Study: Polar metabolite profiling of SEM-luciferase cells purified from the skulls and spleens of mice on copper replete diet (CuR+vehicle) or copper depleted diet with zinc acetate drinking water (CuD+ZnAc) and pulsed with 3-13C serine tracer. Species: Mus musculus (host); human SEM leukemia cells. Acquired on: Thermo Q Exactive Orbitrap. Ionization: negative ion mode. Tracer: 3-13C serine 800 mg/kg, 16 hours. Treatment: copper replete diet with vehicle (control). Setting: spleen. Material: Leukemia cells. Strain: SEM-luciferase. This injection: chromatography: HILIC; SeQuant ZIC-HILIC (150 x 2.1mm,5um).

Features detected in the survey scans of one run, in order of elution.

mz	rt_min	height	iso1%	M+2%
187.966	12.95	6.7e5	-	-
278.999	12.95	1.1e5	-	-
198.016	12.95	1.0e5	-	-
443.022	12.95	8.9e4	-	-
94.984	12.95	7.7e4	-	-
587.918	12.95	7.5e4	-	-
219.015	12.97	2.7e5	-	-
175.033	12.97	2.0e5	-	-
369.009	12.97	1.7e5	-	-
334.999	12.97	1.2e5	-	-
167.035	12.97	1.2e5	-	-
410.048	12.97	8.9e4	-	-
276.037	12.97	8.2e4	-	-
182.046	12.97	7.7e4	-	-
303.037	12.99	4.7e5	20	-
367.008	12.99	1.0e5	-	-
271.229	12.99	9.6e4	-	-
295.886	13.01	7.0e5	-	-
312.008	13.01	1.7e5	-	-
215.998	13.02	2.7e5	-	-
210.987	13.02	1.6e5	-	-
351.058	13.02	1.0e5	-	-
217.072	13.02	9.2e4	-	-
390.983	13.04	1.8e5	-	-
301.021	13.04	1.5e5	-	-
174.963	13.04	8.1e4	-	-
142.999	13.06	1.4e6	6	-
124.988	13.06	4.5e5	-	-
140.983	13.06	1.2e5	-	-
215.093	13.06	1.1e5	-	-
193.015	13.06	8.4e4	-	-
207.024	13.06	7.9e4	-	-
205.036	13.08	1.3e5	-	-
368.056	13.10	9.5e4	-	-
196.026	13.10	7.9e4	-	-
153.992	13.12	1.4e5	-	-
247.046	13.12	1.0e5	-	-
263.476	13.12	9.3e4	-	-
265.057	13.12	8.1e4	-	-
591.086	13.14	1.1e5	-	-
229.987	13.14	9.2e4	-	-
130.015	13.14	9.0e4	-	-
211.025	13.14	8.6e4	-	-
105.936	13.14	7.9e4	-	-
431.048	13.14	7.4e4	-	-
285.208	13.14	7.4e4	-	-
213.005	13.16	7.4e4	-	-
96.970	13.18	1.9e6	-	-
293.052	13.18	9.4e4	-	-
407.028	13.18	8.8e4	-	-
156.996	13.18	8.6e4	-	-
109.030	13.18	7.8e4	-	-
208.986	13.20	1.5e5	-	-
210.973	13.22	3.3e5	-	-
299.881	13.22	1.5e5	-	-
129.092	13.22	1.3e5	-	-
233.031	13.22	9.5e4	-	-
317.016	13.22	7.5e4	-	-
123.999	13.24	2.5e6	-	-
125.900	13.24	2.6e5	-	-
175.018	13.24	2.0e5	-	-
365.037	13.24	1.5e5	-	-
208.935	13.24	8.8e4	-	-
293.140	13.24	8.7e4	-	-
175.017	13.26	2.3e5	-	-
370.956	13.26	1.9e5	-	-
163.077	13.26	1.0e5	-	-
272.985	13.26	1.0e5	-	-
233.945	13.26	9.4e4	-	-
219.176	13.26	9.1e4	-	-
319.032	13.28	3.0e5	-	-
146.018	13.28	1.4e5	-	-
158.935	13.28	9.4e4	-	-
206.164	13.28	9.2e4	-	-
341.197	13.28	8.2e4	-	-
124.004	13.28	7.9e4	-	-
367.053	13.30	5.3e5	-	-
231.948	13.30	2.3e5	-	-
292.978	13.30	1.6e5	-	-
139.999	13.30	1.2e5	-	-
595.994	13.30	9.5e4	-	-
100.012	13.30	8.0e4	-	-
220.147	13.30	7.8e4	-	-
296.889	13.32	8.1e4	-	-
97.041	13.36	9.0e4	-	-
197.978	13.38	2.9e5	-	-
228.994	13.38	2.0e5	-	-
260.993	13.38	1.0e5	-	-
229.987	13.38	9.5e4	-	-
186.114	13.38	9.3e4	-	-
213.041	13.38	8.3e4	-	-
116.007	13.38	8.2e4	-	-
138.020	13.40	1.2e6	-	-
154.003	13.40	1.2e5	-	-
186.041	13.40	8.0e4	-	-
180.958	13.40	7.8e4	-	-
226.997	13.42	5.2e5	-	-
546.977	13.42	2.6e5	-	-
235.954	13.42	1.1e5	-	-
170.119	13.42	8.7e4	-	-
